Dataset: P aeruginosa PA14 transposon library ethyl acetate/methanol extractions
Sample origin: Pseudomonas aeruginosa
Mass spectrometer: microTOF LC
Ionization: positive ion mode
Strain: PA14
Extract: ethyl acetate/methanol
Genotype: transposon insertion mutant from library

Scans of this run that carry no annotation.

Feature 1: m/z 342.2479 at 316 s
m/e: 120.043 146.060 157.084 159.065 170.192 172.071 175.061 176.067 198.090 200.100 202.005 212.111 229.045 324.234
intensity: 18 21 15 100 15 39 15 15 20 16 16 15 15 38

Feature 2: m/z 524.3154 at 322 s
m/e: 171.136 185.011 187.061 211.130 227.100 245.036 245.100 263.120 269.110 287.115 331.144 357.190 381.259 415.239
intensity: 23 22 22 66 18 17 23 26 17 40 16 76 100 22

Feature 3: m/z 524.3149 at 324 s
m/e: 135.114 153.127 171.138 211.130 221.029 245.107 263.119 281.129 287.114 305.127 357.188 381.258 391.145 409.176
intensity: 33 32 34 59 29 15 27 16 34 28 88 100 18 26

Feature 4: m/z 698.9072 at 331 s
m/e: 85.023 187.098 199.168 263.051 305.121 315.105 333.110 357.191 409.286 410.299 425.241 503.248 538.250 555.356
intensity: 18 15 29 17 12 63 23 16 100 20 15 44 12 29

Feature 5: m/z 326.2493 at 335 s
m/e: 82.064 100.019 159.070 172.067 184.077 185.078 186.080 190.027 193.039 221.113 245.102 263.110 283.143 326.247
intensity: 8 13 33 20 17 25 9 30 9 9 9 11 9 100

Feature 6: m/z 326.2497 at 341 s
m/e: 146.025 159.068 160.070 168.081 172.073 175.082 184.073 185.079 186.086 190.030 198.090 221.104 253.123 326.247
intensity: 5 13 6 4 14 6 28 10 6 14 8 7 4 100

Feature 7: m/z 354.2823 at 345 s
m/e: 160.069 172.073 184.072 199.062 296.203 298.214 303.177 322.155 333.243 338.324 352.267 354.278
intensity: 6 23 8 8 9 6 8 7 6 6 8 100

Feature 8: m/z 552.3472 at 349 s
m/e: 158.990 171.141 172.068 181.157 211.132 217.041 229.150 239.165 340.332 357.185 365.216 385.210 409.287 411.210
intensity: 23 46 28 69 56 21 31 39 42 73 28 37 100 23

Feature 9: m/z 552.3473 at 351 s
m/e: 116.067 153.130 163.140 169.043 211.130 283.263 304.676 340.323 341.319 357.186 370.130 385.212 409.290 410.295
intensity: 17 23 16 15 54 32 18 20 15 55 17 57 100 16

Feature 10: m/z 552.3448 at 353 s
m/e: 171.142 181.160 211.128 239.161 245.039 263.038 295.162 311.131 357.190 385.218 409.177 409.288 443.270 550.611
intensity: 23 26 57 27 15 24 27 14 56 32 16 100 15 22

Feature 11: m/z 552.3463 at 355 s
m/e: 83.083 135.117 181.160 211.128 239.163 245.035 263.041 263.121 281.130 357.184 385.221 409.293 444.269 550.632
intensity: 10 17 22 55 18 15 11 12 18 76 22 100 14 14

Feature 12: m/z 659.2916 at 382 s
m/e: 89.049 166.084 282.081 307.018 363.186 366.107 391.119 408.168 476.277 525.164 656.727 659.286
intensity: 7 10 10 5 5 7 6 6 4 5 4 100

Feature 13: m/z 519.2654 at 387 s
m/e: 105.066 177.104 191.104 202.114 251.061 262.180 307.110 308.113 310.153 363.182 383.156 443.383 517.265 519.262
intensity: 11 10 9 9 8 10 29 8 8 23 10 10 11 100

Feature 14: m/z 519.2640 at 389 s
m/e: 153.083 163.140 193.092 221.184 283.260 284.281 307.103 308.125 356.211 363.170 364.189 515.263 516.392 519.257
intensity: 6 10 10 6 9 7 6 7 9 19 7 8 6 100

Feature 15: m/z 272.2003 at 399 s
m/e: 73.064 146.060 147.063 159.065 168.081 172.073 174.059 175.067 184.071 185.079 186.088 198.092 270.183 272.198
intensity: 9 8 10 46 8 46 10 18 38 20 15 8 50 100

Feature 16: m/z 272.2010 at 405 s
m/e: 132.083 146.067 158.067 159.065 172.088 174.097 175.066 183.066 184.073 196.954 198.092 229.169 270.183 272.199
intensity: 6 7 6 29 5 6 7 6 25 6 6 5 25 100

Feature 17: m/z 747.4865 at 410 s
m/e: 147.086 150.124 250.849 268.262 286.174 288.187 289.201 383.292 385.236 386.235 387.252 443.851 470.866 557.435
intensity: 5 6 9 5 9 13 10 6 100 23 13 6 6 6

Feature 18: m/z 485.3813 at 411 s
m/e: 88.041 133.096 174.055 213.097 238.044 261.118 315.236 329.240 331.291 337.246 347.043 464.430 483.215 483.454
intensity: 63 61 78 57 63 67 46 100 41 70 57 41 57 33

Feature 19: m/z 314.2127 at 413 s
m/e: 146.058 147.063 148.116 159.063 174.052 175.055 183.083 188.065 202.077 214.084 228.100 258.170 260.202 296.323
intensity: 50 27 23 35 46 100 24 39 22 18 17 26 23 16

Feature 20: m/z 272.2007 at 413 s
m/e: 147.063 158.974 159.066 168.083 172.075 175.059 184.074 185.082 187.054 188.071 202.095 205.051 270.189 272.197
intensity: 8 9 36 13 11 38 22 17 8 8 8 7 53 100

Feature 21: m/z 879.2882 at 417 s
m/e: 116.051 172.114 173.115 286.035 288.029 471.104 472.106 473.101 474.105
intensity: 10 21 3 7 4 100 17 55 5

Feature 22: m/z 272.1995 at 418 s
m/e: 102.044 147.067 158.052 159.068 172.074 173.081 184.076 185.087 199.098 209.133 214.084 220.028 270.186 272.203
intensity: 9 13 9 42 23 11 80 13 8 8 8 8 20 100

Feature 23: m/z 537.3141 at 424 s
m/e: 114.084 187.037 226.235 254.242 256.156 280.210 283.260 286.168 287.145 327.196 329.251 500.174 534.368 537.310
intensity: 8 6 5 5 5 6 7 5 5 6 8 5 11 100

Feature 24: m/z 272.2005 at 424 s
m/e: 159.067 168.083 170.050 172.074 173.072 175.060 184.072 185.084 186.061 186.084 190.074 200.106 270.189 272.200
intensity: 40 6 7 27 10 12 48 28 10 10 6 6 60 100

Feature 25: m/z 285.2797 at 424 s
m/e: 146.061 158.059 174.061 175.061 176.062 184.067 186.053 187.058 188.068 200.086 201.068 202.084 217.107 226.126
intensity: 19 6 5 24 6 5 100 8 14 6 8 16 4 4

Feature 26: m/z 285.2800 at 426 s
m/e: 146.060 147.063 159.065 174.057 175.063 184.073 186.054 187.059 188.068 189.082 196.070 198.092 200.068 202.084
intensity: 14 5 7 8 38 4 100 7 17 6 5 10 10 13

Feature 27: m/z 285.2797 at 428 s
m/e: 146.057 147.066 159.065 172.076 174.052 175.061 183.066 184.072 186.053 187.058 188.068 198.087 202.084 247.047
intensity: 19 15 11 8 12 74 10 10 100 17 36 8 14 8

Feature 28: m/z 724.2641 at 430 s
m/e: 216.056 260.158 271.204 333.030 359.045 415.100 433.117 627.172 667.202 669.201 683.231 684.236 685.230 686.233
intensity: 3 3 3 8 7 6 3 5 11 9 100 21 32 10

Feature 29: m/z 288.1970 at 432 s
m/e: 146.059 147.064 159.066 174.049 175.061 176.065 181.972 186.053 187.063 188.071 189.075 202.079 254.923 286.180
intensity: 15 26 12 8 100 16 7 99 14 34 12 10 9 98

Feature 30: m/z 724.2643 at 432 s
m/e: 359.039 361.049 381.064 397.091 415.113 416.103 493.156 627.156 667.195 668.203 669.206 683.225 684.230 685.227
intensity: 8 9 5 5 5 6 8 7 18 8 6 100 39 56

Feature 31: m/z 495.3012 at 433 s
m/e: 81.068 151.109 195.098 219.168 230.957 260.150 297.256 299.226 325.261 334.091 380.365 381.310 453.366 495.295
intensity: 7 7 7 8 12 7 6 6 7 7 9 6 7 100

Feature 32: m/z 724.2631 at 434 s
m/e: 228.812 260.155 333.038 338.350 359.044 369.061 399.079 415.113 627.167 667.193 669.191 683.232 684.236 685.234
intensity: 9 10 9 10 20 9 11 11 9 17 13 100 46 41

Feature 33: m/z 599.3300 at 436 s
m/e: 137.134 146.060 162.075 176.071 208.065 222.123 258.154 259.154 260.163 261.170 262.174 345.228 597.492 599.327
intensity: 2 2 2 2 2 2 2 2 65 16 2 2 2 100

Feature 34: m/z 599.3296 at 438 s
m/e: 214.131 235.045 260.165 261.166 268.159 286.184 288.187 309.129 333.255 431.293 559.380 560.390 579.334 599.326
intensity: 2 2 24 7 2 3 2 2 2 2 2 2 2 100

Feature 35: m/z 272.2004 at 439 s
m/e: 130.069 147.063 159.067 168.081 172.076 173.076 175.062 184.073 185.084 186.059 215.046 240.164 270.182 272.200
intensity: 7 3 23 7 9 4 10 24 14 5 3 4 39 100

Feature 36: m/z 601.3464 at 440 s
m/e: 173.149 191.122 260.170 261.172 267.179 288.185 329.114 374.250 378.976 391.208 526.531 544.169 599.326 601.343
intensity: 3 2 2 8 2 2 2 2 2 1 2 2 9 100

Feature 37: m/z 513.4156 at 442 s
m/e: 116.046 125.130 172.111 173.122 179.179 219.158 226.130 297.289 417.465 469.428 487.243 509.871 511.422 513.411
intensity: 5 4 11 5 4 5 4 4 4 4 4 5 4 100

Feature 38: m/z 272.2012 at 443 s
m/e: 158.187 159.064 160.069 168.077 172.074 175.061 184.073 185.081 186.090 187.054 189.064 257.115 270.185 272.197
intensity: 8 59 9 9 23 11 51 36 10 9 10 7 57 100

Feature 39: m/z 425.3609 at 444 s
m/e: 200.097 203.029 213.070 221.808 282.241 345.346 360.347 375.112 391.256 407.291 410.306 422.313 423.321 425.355
intensity: 5 4 6 5 5 6 7 4 9 25 5 4 100 76

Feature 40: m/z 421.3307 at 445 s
m/e: 119.087 149.019 174.105 315.303 331.243 351.234 352.226 374.299 393.271 405.312 407.288 408.309 419.295 421.333
intensity: 42 69 55 35 27 31 29 22 39 25 100 28 30 70

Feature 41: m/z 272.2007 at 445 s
m/e: 68.017 159.067 172.071 173.080 175.059 184.076 185.082 186.074 188.073 196.085 198.091 200.115 270.185 272.197
intensity: 9 22 29 9 10 33 22 7 7 9 8 8 38 100

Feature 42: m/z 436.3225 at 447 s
m/e: 237.180 304.944 346.189 355.104 364.243 375.311 380.246 381.262 404.250 407.267 420.297 421.295 430.816 436.317
intensity: 4 4 5 4 5 5 19 4 6 6 5 9 7 100

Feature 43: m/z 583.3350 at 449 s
m/e: 135.081 202.104 286.129 293.193 304.186 368.341 396.367 432.324 497.270 498.279 499.276 539.318 558.428 583.327
intensity: 7 8 7 6 8 7 7 8 25 6 6 10 6 100

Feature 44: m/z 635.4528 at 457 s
m/e: 83.083 109.102 147.109 255.229 261.170 297.279 309.289 363.246 383.156 509.306 510.298 537.438 633.375 635.447
intensity: 4 4 4 4 4 4 4 11 5 9 5 5 5 100

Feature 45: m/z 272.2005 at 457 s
m/e: 130.062 159.067 160.068 172.076 173.081 175.062 184.075 185.117 188.067 198.098 240.233 245.168 270.187 272.199
intensity: 8 39 7 17 9 15 74 9 8 10 8 8 31 100

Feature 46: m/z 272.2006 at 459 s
m/e: 147.063 159.068 172.072 175.066 180.085 184.073 185.079 186.085 188.076 198.101 255.087 270.185 270.271 272.200
intensity: 8 26 14 7 6 24 19 16 6 6 6 29 8 100

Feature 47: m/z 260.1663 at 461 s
m/e: 129.061 146.052 147.069 158.060 159.063 162.059 172.068 175.060 176.067 187.061 188.069 200.946 231.162 258.150
intensity: 13 17 37 13 15 17 11 100 26 16 32 12 15 16

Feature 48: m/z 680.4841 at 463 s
m/e: 307.106 346.022 383.141 439.204 440.215 495.261 496.271 497.285 528.358 551.322 552.322 607.390 608.394 663.453
intensity: 6 7 27 39 13 81 47 10 8 89 31 100 21 24

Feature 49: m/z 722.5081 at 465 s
m/e: 181.946 411.458 439.206 440.210 495.265 496.267 551.328 552.325 607.385 608.395 663.452 664.441 685.432 686.436
intensity: 7 7 28 28 33 19 47 24 36 9 17 8 100 10

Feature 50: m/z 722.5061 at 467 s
m/e: 363.161 383.135 439.202 440.209 495.264 496.257 551.321 552.324 607.389 608.399 663.470 664.452 685.436 686.445
intensity: 8 13 28 11 79 14 65 19 55 26 9 7 100 12

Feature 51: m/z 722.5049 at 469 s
m/e: 439.199 440.204 495.267 496.269 551.325 552.329 553.371 607.389 608.393 647.441 663.465 664.464 685.434 686.443
intensity: 19 5 32 12 31 7 5 36 13 5 12 5 100 9

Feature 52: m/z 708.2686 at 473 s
m/e: 383.088 399.112 433.119 495.266 551.323 607.386 651.214 653.205 663.444 664.450 667.230 668.235 669.232 670.222
intensity: 6 10 7 17 18 24 8 9 13 8 100 21 45 15

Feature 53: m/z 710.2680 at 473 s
m/e: 383.089 399.068 439.199 495.256 551.324 607.386 608.386 651.202 652.206 663.452 667.232 668.236 669.225 670.230
intensity: 11 11 12 28 19 26 22 20 13 13 100 51 70 20

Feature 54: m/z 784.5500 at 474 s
m/e: 122.095 123.096 124.082 439.188 440.204 449.236 495.256 496.261 551.317 552.323 607.383 663.433 664.462 781.525
intensity: 100 13 15 11 7 5 12 6 8 6 7 7 4 5

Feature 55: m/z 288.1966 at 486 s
m/e: 131.044 150.997 172.075 175.060 186.052 187.065 188.064 189.068 202.085 228.089 265.045 286.183
intensity: 13 10 28 100 95 14 28 13 17 9 9 100

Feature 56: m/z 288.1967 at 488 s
m/e: 132.076 147.063 171.066 174.046 174.137 175.062 176.062 186.053 187.061 188.066 201.090 202.077 203.093 286.182
intensity: 29 27 28 25 23 94 67 84 35 52 33 60 25 100
